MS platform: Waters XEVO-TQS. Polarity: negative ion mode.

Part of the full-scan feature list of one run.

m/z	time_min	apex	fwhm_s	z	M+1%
135.975	9.93	1.5e6	29	-	-
226.886	9.93	1.4e6	24	-	-
136.936	9.93	1.1e6	29	-	-
281.045	9.93	1.1e6	16	-	-
452.094	9.93	9.8e5	16	-	-
62.347	9.93	9.3e5	18	-	-
136.744	9.97	1.5e6	29	-	-
77.009	9.97	1.4e6	61	-	-
135.719	9.97	1.3e6	26	-	-
93.144	9.97	1.3e6	58	-	-
136.872	10.01	1.6e6	29	-	-
498.695	10.01	1.4e6	42	-	-
452.350	10.01	1.4e6	26	-	-
280.853	10.01	1.2e6	42	-	-
136.104	10.01	9.5e5	24	-	-
199.101	10.06	1.3e6	21	-	-
353.128	10.06	1.3e6	50	-	-
196.860	10.06	1.2e6	37	-	-
253.069	10.06	1.1e6	21	-	-
352.936	10.06	1.0e6	16	-	-
292.633	10.06	8.7e5	24	-	-
269.330	10.10	1.2e6	26	-	-
308.893	10.10	1.1e6	24	-	-
311.005	10.14	1.5e6	34	-	-
114.592	10.14	1.5e6	61	-	-
197.180	10.14	1.5e6	29	-	-
248.780	10.14	1.5e6	26	-	-
269.074	10.14	1.1e6	16	-	-
232.839	10.14	1.1e6	24	-	-
339.365	10.14	9.7e5	18	-	-
479.171	10.19	1.5e6	34	-	-
93.208	10.19	1.4e6	32	-	-
499.207	10.19	1.1e6	16	-	-
267.410	10.19	9.4e5	24	-	-
422.136	10.23	1.5e6	26	-	-
140.521	10.23	1.1e6	40	-	-
196.668	10.23	9.4e5	21	-	-
137.128	10.28	1.3e6	37	-	-
452.414	10.28	1.2e6	26	-	-
241.098	10.28	1.1e6	24	-	-
311.070	10.28	1.1e6	42	-	-
92.695	10.28	1.0e6	45	-	-
170.996	10.28	8.6e5	16	-	-
310.941	10.32	1.5e6	71	-	-
227.270	10.32	1.2e6	16	-	-
137.000	10.32	1.1e6	32	-	-
296.986	10.32	1.1e6	24	-	-
451.710	10.36	1.5e6	45	-	-
277.076	10.36	1.4e6	42	-	-
253.197	10.36	1.3e6	37	-	-
227.014	10.36	1.2e6	24	-	-
254.542	10.36	9.5e5	29	-	-
452.542	10.36	8.5e5	18	-	-
116.704	10.41	1.5e6	26	-	-
422.008	10.41	1.4e6	24	-	-
135.655	10.41	1.4e6	29	-	-
120.994	10.41	9.9e5	21	-	-
422.328	10.45	1.1e6	16	-	-
269.202	10.50	1.5e6	18	-	-
92.759	10.50	1.3e6	50	-	-
422.072	10.50	1.3e6	29	-	-
367.211	10.50	1.3e6	58	-	-
310.749	10.50	1.2e6	32	-	-
241.162	10.54	1.6e6	13	-	-
292.953	10.54	1.3e6	61	-	-
227.334	10.58	1.5e6	53	-	-
256.526	10.58	1.5e6	34	-	-
268.754	10.58	1.3e6	24	-	-
421.047	10.58	1.2e6	29	-	-
196.796	10.58	1.2e6	26	-	-
576.340	10.58	1.2e6	58	-	-
197.116	10.58	1.0e6	26	-	-
292.633	10.58	9.4e5	18	-	-
274.644	10.63	1.4e6	32	-	-
77.201	10.63	8.5e5	24	-	-
136.168	10.67	1.6e6	76	-	-
227.206	10.67	1.3e6	32	-	-
325.217	10.72	1.3e6	42	-	-
367.275	10.72	1.0e6	24	-	-
168.947	10.76	1.3e6	29	-	-
269.138	10.76	1.3e6	63	-	-
366.955	10.76	1.3e6	53	-	-
135.911	10.76	1.3e6	18	-	-
76.881	10.76	1.3e6	32	-	-
339.173	10.76	1.3e6	53	-	-
452.030	10.76	1.2e6	69	-	-
267.346	10.76	1.2e6	26	-	-
157.103	10.76	1.1e6	37	-	-
311.326	10.76	1.1e6	16	-	-
452.414	10.76	1.1e6	32	-	-
114.656	10.76	1.0e6	29	-	-
135.975	10.76	9.9e5	29	-	-
173.236	10.76	9.2e5	18	-	-
76.561	10.80	1.5e6	34	-	-
632.156	10.80	1.4e6	37	-	-
252.749	10.80	9.4e5	21	-	-
269.330	10.85	1.6e6	24	-	-
339.109	10.85	1.3e6	18	-	-
173.172	10.85	1.2e6	21	-	-
422.456	10.85	1.1e6	13	-	-
632.668	10.89	1.3e6	24	-	-
196.988	10.89	1.0e6	21	-	-
452.350	10.89	8.9e5	26	-	-
293.465	10.94	1.4e6	16	-	-
92.567	10.94	1.3e6	21	-	-
292.697	10.94	1.0e6	26	-	-
451.774	10.98	1.4e6	29	-	-
240.970	10.98	1.3e6	13	-	-
576.276	10.98	1.2e6	34	-	-
135.719	10.98	1.2e6	29	-	-
137.000	10.98	1.1e6	42	-	-
172.532	10.98	9.0e5	21	-	-
76.945	11.02	1.5e6	37	-	-
325.025	11.02	1.5e6	34	-	-
136.872	11.02	1.2e6	32	-	-
154.990	11.02	1.2e6	29	-	-
422.008	11.02	9.8e5	13	-	-
691.043	11.02	8.4e5	21	-	-
93.272	11.07	1.5e6	119	-	-
293.081	11.07	1.4e6	126	-	-
88.790	11.07	1.3e6	16	-	-
277.076	11.07	1.2e6	24	-	-
366.891	11.07	9.8e5	16	-	-
92.631	11.11	1.5e6	84	-	-
199.357	11.11	1.4e6	16	-	-
92.823	11.11	1.4e6	24	-	-
632.604	11.11	1.3e6	21	-	-
422.136	11.11	1.1e6	29	-	-
249.100	11.11	1.1e6	21	-	-
184.760	11.11	1.0e6	32	-	-
266.577	11.15	1.4e6	61	-	-
269.010	11.15	1.4e6	40	-	-
268.626	11.15	1.3e6	16	-	-
339.045	11.15	1.3e6	61	-	-
297.114	11.15	7.6e5	18	-	-
421.752	11.20	1.2e6	58	-	-
281.109	11.20	1.2e6	18	-	-
381.487	11.20	1.1e6	24	-	-
269.202	11.24	1.5e6	42	-	-
576.532	11.24	1.4e6	16	-	-
226.950	11.24	1.2e6	37	-	-
296.666	11.24	9.1e5	21	-	-
632.284	11.29	1.5e6	50	-	-
172.660	11.29	1.5e6	90	-	-
147.115	11.29	1.3e6	24	-	-
266.513	11.29	1.1e6	21	-	-
114.720	11.33	1.5e6	137	-	-
141.353	11.33	1.0e6	18	-	-
240.906	11.33	9.3e5	26	-	-
152.301	11.37	1.5e6	63	-	-
268.946	11.37	1.5e6	24	-	-
256.783	11.37	1.5e6	21	-	-
269.458	11.37	1.4e6	21	-	-
181.111	11.37	1.2e6	26	-	-
156.975	11.37	1.1e6	71	-	-
576.404	11.42	1.5e6	26	-	-
114.976	11.42	1.4e6	53	-	-
168.883	11.42	1.3e6	32	-	-
632.220	11.42	1.1e6	26	-	-
226.886	11.46	1.6e6	37	-	-
89.238	11.46	1.2e6	11	-	-
169.075	11.46	1.2e6	45	-	-
118.753	11.51	1.5e6	63	-	-
200.894	11.51	1.3e6	21	-	-
604.056	11.51	1.0e6	16	-	-
147.051	11.51	9.2e5	18	-	-
267.346	11.55	1.3e6	32	-	-
254.542	11.55	1.2e6	26	-	-
156.783	11.55	1.1e6	32	-	-
146.795	11.55	1.0e6	21	-	-
576.276	11.55	1.0e6	21	-	-
115.104	11.59	1.5e6	61	-	-
381.295	11.59	1.2e6	21	-	-
274.708	11.59	9.8e5	16	-	-
240.714	11.59	8.1e5	18	-	-
118.689	11.64	1.4e6	16	-	-
268.818	11.64	1.3e6	66	-	-
479.747	11.68	1.5e6	18	-	-
253.069	11.68	1.4e6	34	-	-
252.941	11.68	1.2e6	16	-	-
95.128	11.68	1.0e6	18	-	-
366.699	11.68	8.2e5	26	-	-
248.780	11.73	1.6e6	29	-	-
160.752	11.73	1.4e6	24	-	-
576.532	11.73	1.3e6	21	-	-
181.047	11.73	1.2e6	29	-	-
269.330	11.73	1.2e6	45	-	-
498.247	11.73	1.2e6	29	-	-
451.902	11.73	1.0e6	55	-	-
253.005	11.73	9.2e5	13	-	-
241.226	11.73	8.2e5	16	-	-
269.010	11.77	1.4e6	26	-	-
325.089	11.77	1.3e6	42	-	-
452.222	11.77	1.2e6	16	-	-
170.996	11.77	1.1e6	50	-	-
421.880	11.81	1.2e6	24	-	-
366.955	11.81	9.4e5	34	-	-
119.073	11.86	1.5e6	34	-	-
114.528	11.86	1.0e6	18	-	-
156.847	11.86	8.5e5	26	-	-
